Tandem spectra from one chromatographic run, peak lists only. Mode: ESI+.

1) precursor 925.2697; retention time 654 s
(355.0685, 1.000), (371.1004, 0.881), (429.0905, 0.455), (445.1183, 0.300), (446.1199, 0.277), (356.0706, 0.261), (359.0299, 0.241), (372.1013, 0.214), (373.1004, 0.207), (357.0628, 0.177), (430.0886, 0.153), (281.0536, 0.146), (431.0872, 0.143), (223.0628, 0.136)

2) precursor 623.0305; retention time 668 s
(623.0353, 1.000), (540.0028, 0.727), (475.9907, 0.233), (477.9944, 0.232), (558.0191, 0.220), (216.9186, 0.162), (415.9760, 0.139), (355.0714, 0.127), (287.9437, 0.122), (621.4155, 0.113), (359.0338, 0.107), (71.9820, 0.104), (226.9543, 0.101), (148.9813, 0.094)

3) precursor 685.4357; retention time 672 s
(685.4370, 1.000), (90.9730, 0.033), (237.1047, 0.025), (123.0382, 0.019), (208.9610, 0.018), (216.9256, 0.017), (295.1473, 0.016), (189.0492, 0.015), (365.1879, 0.015), (481.7662, 0.014), (315.1104, 0.014), (682.6296, 0.013), (121.0609, 0.013), (683.4202, 0.013)

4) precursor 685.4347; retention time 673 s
(685.4360, 1.000), (226.9480, 0.008), (216.9198, 0.006)

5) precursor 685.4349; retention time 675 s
(685.4360, 1.000)

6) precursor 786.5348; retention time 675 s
(124.0855, 1.000), (607.3931, 0.289), (663.4509, 0.272), (122.0944, 0.212), (608.3871, 0.148), (551.3240, 0.145), (664.4514, 0.142), (495.2667, 0.108), (125.0901, 0.103), (123.0934, 0.085), (552.3344, 0.078), (158.9634, 0.065), (784.1580, 0.065), (252.8724, 0.054)

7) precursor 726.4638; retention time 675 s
(685.4362, 1.000), (686.4393, 0.469), (687.4432, 0.117), (688.4463, 0.022), (703.4407, 0.012)

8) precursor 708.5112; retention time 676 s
(607.3951, 1.000), (551.3289, 0.817), (495.2650, 0.717), (663.4495, 0.695), (608.3952, 0.515), (552.3335, 0.488), (664.4539, 0.442), (496.2661, 0.212), (439.2036, 0.176), (553.3348, 0.138), (609.4011, 0.118), (611.4778, 0.069), (708.5064, 0.069), (367.1571, 0.064)

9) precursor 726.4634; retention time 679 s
(685.4370, 1.000), (686.4406, 0.421), (687.4437, 0.128), (688.4424, 0.021)

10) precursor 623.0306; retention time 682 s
(623.0329, 1.000), (540.0029, 0.974), (477.9843, 0.381), (90.9755, 0.352), (216.9207, 0.320), (413.9729, 0.200), (80.9447, 0.172), (158.9614, 0.148), (415.9691, 0.148), (316.1936, 0.142), (559.0175, 0.132), (146.9993, 0.130), (540.9982, 0.130), (237.1052, 0.123)

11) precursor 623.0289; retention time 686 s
(540.0118, 1.000), (623.0344, 0.696), (477.9943, 0.255), (415.9682, 0.213), (226.9522, 0.206), (558.0128, 0.199), (413.9778, 0.196), (457.9832, 0.185), (158.9624, 0.172), (455.9827, 0.135), (271.1130, 0.133), (621.4158, 0.128), (619.4486, 0.126), (216.9214, 0.113)

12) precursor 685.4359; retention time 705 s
(685.4359, 1.000), (226.9501, 0.078), (158.9637, 0.034), (123.0392, 0.030), (80.9456, 0.027), (683.6390, 0.027), (243.9393, 0.026), (559.1299, 0.025), (216.9233, 0.021), (185.1155, 0.020), (433.1049, 0.019)

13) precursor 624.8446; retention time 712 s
(622.0289, 1.000), (623.0318, 0.169), (226.9506, 0.116), (623.3255, 0.033), (623.2878, 0.032), (237.1060, 0.029), (231.0557, 0.026), (201.0528, 0.024), (284.9561, 0.022), (271.0864, 0.021), (352.8974, 0.021), (557.8459, 0.021), (216.9232, 0.020), (240.0894, 0.019)

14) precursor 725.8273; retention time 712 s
(685.4350, 1.000), (686.4359, 0.436), (226.9503, 0.255), (723.5833, 0.092), (420.8778, 0.062), (687.4481, 0.061), (184.9793, 0.059), (725.8345, 0.059), (158.9644, 0.058), (358.1437, 0.055), (486.9560, 0.055), (352.8978, 0.055), (659.0256, 0.053), (137.0536, 0.052)

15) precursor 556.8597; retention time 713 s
(226.9499, 1.000), (216.9191, 0.705), (158.9615, 0.464), (555.2905, 0.228), (200.9518, 0.195), (251.1254, 0.172), (218.9165, 0.167), (252.9678, 0.163), (148.9796, 0.155), (197.0812, 0.149), (227.9570, 0.149), (553.6447, 0.140), (295.1501, 0.130), (311.1424, 0.125)

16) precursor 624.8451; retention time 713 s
(622.0279, 1.000), (623.0282, 0.170), (226.9506, 0.115), (216.9177, 0.075), (621.9672, 0.034), (367.1794, 0.023), (237.1111, 0.023), (352.8902, 0.022), (284.9592, 0.021), (311.1526, 0.019), (580.9633, 0.019), (326.8978, 0.016), (555.2646, 0.015)

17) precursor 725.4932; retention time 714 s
(685.4351, 1.000), (686.4359, 0.378), (226.9469, 0.090), (687.4354, 0.086), (722.3976, 0.080), (216.9230, 0.071), (195.0992, 0.070), (90.9730, 0.056), (351.1772, 0.056), (725.4857, 0.056), (404.9749, 0.051), (352.9191, 0.045), (663.4559, 0.044), (219.0320, 0.042)

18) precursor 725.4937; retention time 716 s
(685.4352, 1.000), (686.4393, 0.459), (226.9489, 0.255), (725.5023, 0.126), (687.4613, 0.083), (216.9241, 0.074), (295.1517, 0.060), (352.9003, 0.054), (158.9663, 0.052), (420.8782, 0.052), (664.4586, 0.052), (274.9317, 0.049)

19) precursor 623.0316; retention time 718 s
(623.0344, 1.000), (226.9500, 0.905), (540.0055, 0.755), (158.9653, 0.490), (216.9212, 0.415), (415.9668, 0.251), (413.9703, 0.241), (477.9946, 0.241), (558.0217, 0.229), (311.1421, 0.178), (541.0194, 0.178), (352.8967, 0.170), (331.9524, 0.163), (476.0026, 0.153)

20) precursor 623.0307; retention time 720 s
(623.0289, 1.000), (540.0002, 0.612), (226.9506, 0.532), (216.9227, 0.360), (558.0226, 0.316), (200.9492, 0.261), (477.9876, 0.253), (158.9646, 0.196), (393.9674, 0.193), (90.9742, 0.164), (541.0109, 0.163), (475.9948, 0.138), (455.9842, 0.130), (281.1367, 0.129)

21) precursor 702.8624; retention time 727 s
(226.9496, 1.000), (362.9243, 0.242), (158.9618, 0.118), (430.9110, 0.082), (294.9382, 0.070), (200.9517, 0.068), (90.9742, 0.026), (227.9520, 0.020), (216.9194, 0.020), (336.9228, 0.018), (361.8061, 0.014), (427.8798, 0.013), (141.1415, 0.012)

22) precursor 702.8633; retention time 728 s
(226.9505, 1.000), (362.9259, 0.169), (158.9622, 0.120), (430.9123, 0.077), (294.9369, 0.066), (227.9546, 0.044), (90.9745, 0.041), (363.9294, 0.014), (431.9146, 0.014), (228.9555, 0.013), (364.9324, 0.013), (566.8926, 0.012), (498.8957, 0.010)

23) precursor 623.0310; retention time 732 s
(623.0306, 1.000), (540.0060, 0.891), (477.9891, 0.335), (558.0210, 0.277), (475.9932, 0.189), (455.9853, 0.163), (393.9697, 0.161), (541.0090, 0.088), (413.9768, 0.074), (333.9485, 0.068), (289.9382, 0.067), (415.9752, 0.058), (274.9303, 0.055), (478.9924, 0.054)

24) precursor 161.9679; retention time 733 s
(84.9582, 1.000), (74.9291, 0.337), (67.9339, 0.116), (76.9269, 0.111), (102.9485, 0.077), (116.9268, 0.072), (89.9057, 0.060), (56.9383, 0.052), (84.9344, 0.052), (116.9695, 0.052), (59.9307, 0.051), (83.9285, 0.051), (54.9379, 0.050), (102.9664, 0.044)

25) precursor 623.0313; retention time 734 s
(623.0311, 1.000), (540.0040, 0.693), (477.9895, 0.246), (558.0193, 0.194), (455.9883, 0.150), (393.9721, 0.141), (475.9919, 0.135), (413.9833, 0.083), (541.0104, 0.080), (415.9741, 0.076), (353.9554, 0.071), (395.9669, 0.064), (289.9423, 0.063), (214.9153, 0.058)

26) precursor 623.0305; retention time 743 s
(623.0323, 1.000), (540.0057, 0.856), (477.9868, 0.408), (558.0162, 0.270), (393.9714, 0.197), (455.9879, 0.174), (413.9756, 0.141), (541.0110, 0.140), (475.9926, 0.138), (331.9509, 0.087), (415.9699, 0.079), (351.9603, 0.070), (289.9409, 0.051), (353.9525, 0.045)

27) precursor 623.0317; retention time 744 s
(623.0316, 1.000), (540.0046, 0.912), (477.9896, 0.353), (558.0149, 0.287), (455.9874, 0.183), (475.9931, 0.161), (393.9676, 0.128), (413.9770, 0.114), (351.9590, 0.093), (331.9528, 0.086), (541.0067, 0.073), (415.9704, 0.072), (457.9821, 0.069), (125.9886, 0.053)

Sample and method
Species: Homo sapiens
Mass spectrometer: maXis
Preparation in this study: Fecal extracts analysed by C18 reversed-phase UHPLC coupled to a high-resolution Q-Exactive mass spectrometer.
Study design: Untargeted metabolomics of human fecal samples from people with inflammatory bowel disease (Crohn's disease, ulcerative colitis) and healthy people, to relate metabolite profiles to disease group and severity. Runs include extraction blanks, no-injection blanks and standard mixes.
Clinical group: Crohn's disease
Material: feces
Project: IBD Severity Part 2 Human Samples
